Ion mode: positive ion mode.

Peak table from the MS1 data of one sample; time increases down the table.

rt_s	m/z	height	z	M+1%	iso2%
1069	117.958	5.0e1	-	-	-
1069	404.797	4.8e1	-	-	-
1069	103.505	3.7e1	-	-	-
1069	623.638	2.6e1	-	-	-
1070	363.785	2.3e1	-	-	-
1070	178.986	2.9e1	-	-	-
1071	239.886	6.5e1	-	-	-
1071	425.763	3.5e1	-	-	-
1071	169.975	7.5e1	-	-	-
1071	159.962	5.3e1	-	-	-
1071	286.880	4.9e1	-	-	-
1071	475.709	2.8e1	-	-	-
1072	213.884	8.2e1	1	25	-
1072	420.783	3.5e1	-	-	-
1072	158.001	2.7e1	-	-	-
1072	117.929	1.7e1	-	-	-
1073	254.906	6.2e1	-	-	-
1073	358.806	4.4e1	-	-	-
1073	253.903	4.0e1	-	-	-
1073	174.951	6.2e1	-	-	-
1073	133.925	5.6e1	-	-	-
1073	176.927	1.8e1	-	-	-
1074	320.869	7.0e1	-	-	-
1074	203.967	3.8e1	-	-	-
1074	200.973	2.4e1	-	-	-
1075	145.928	4.6e1	-	-	-
1075	115.964	3.9e1	-	-	-
1075	149.950	6.3e1	-	-	-
1075	156.967	5.6e1	-	-	-
1075	110.517	3.7e1	-	-	-
1075	140.997	2.0e1	-	-	-
1075	153.003	1.5e1	-	-	-
1075	108.955	1.4e1	-	-	-
1076	139.969	6.7e1	-	-	-
1076	262.859	2.2e1	-	-	-
1076	109.016	1.9e1	-	-	-
1076	230.877	1.7e1	-	-	-
1076	151.943	1.5e1	-	-	-
1076	147.965	7.5e1	-	-	-
1076	126.961	2.8e1	-	-	-
1077	117.933	2.8e1	-	-	-
1077	144.979	4.3e1	-	-	-
1077	136.457	1.5e1	-	-	-
1078	490.738	2.3e1	-	-	-
1078	191.921	1.8e1	-	-	-
1078	210.920	7.4e1	-	-	-
1078	414.735	5.2e1	-	-	-
1078	223.907	3.5e1	-	-	-
1078	146.977	3.1e1	-	-	-
1078	607.630	2.2e1	-	-	-
1079	338.840	6.3e1	-	-	-
1079	305.860	6.0e1	-	-	-
1079	127.455	1.6e1	-	-	-
1079	654.618	1.6e1	-	-	-
1079	339.838	1.4e1	-	-	-
1080	350.853	3.3e1	-	-	-
1080	249.387	2.5e1	-	-	-
1080	137.984	2.1e1	-	-	-
1080	502.737	2.0e1	-	-	-
1080	185.915	1.9e1	-	-	-
1080	171.990	5.4e1	-	-	-
1080	112.955	5.1e1	-	-	-
1080	185.957	5.1e1	-	-	-
1080	133.969	2.5e1	-	-	-
1080	351.859	1.6e1	-	-	-
1080	369.752	1.6e1	-	-	-
1081	153.943	2.0e1	-	-	-
1081	139.962	6.0e1	-	-	-
1081	156.969	3.2e1	-	-	-
1081	299.887	2.7e1	-	-	-
1081	415.744	2.5e1	-	-	-
1081	153.949	2.0e1	-	-	-
1081	579.668	1.5e1	-	-	-
1082	334.865	8.2e1	-	-	-
1082	125.467	2.4e1	-	-	-
1082	655.624	1.5e1	-	-	-
1082	310.844	5.6e1	-	-	-
1082	293.841	5.5e1	-	-	-
1082	165.444	5.1e1	-	-	-
1082	134.475	2.1e1	-	-	-
1082	412.744	1.5e1	-	-	-
1083	114.965	8.0e1	-	-	-
1083	502.721	1.6e1	-	-	-
1084	169.977	3.4e1	-	-	-
1084	306.870	1.6e1	-	-	-
1084	125.462	1.6e1	-	-	-
1084	140.947	1.5e1	-	-	-
1085	363.783	3.1e1	-	-	-
1085	276.890	2.2e1	-	-	-
1085	311.849	2.0e1	-	-	-
1085	151.946	1.4e1	-	-	-
1086	455.760	2.5e1	-	-	-
1086	171.986	2.4e1	-	-	-
1087	142.960	7.3e1	-	-	-
1087	114.962	6.9e1	-	-	-
1087	293.836	6.4e1	-	-	-
1087	256.887	2.2e1	-	-	-
1087	112.013	1.8e1	-	-	-
1087	139.966	6.6e1	-	-	-
1087	287.883	6.2e1	1	18	-
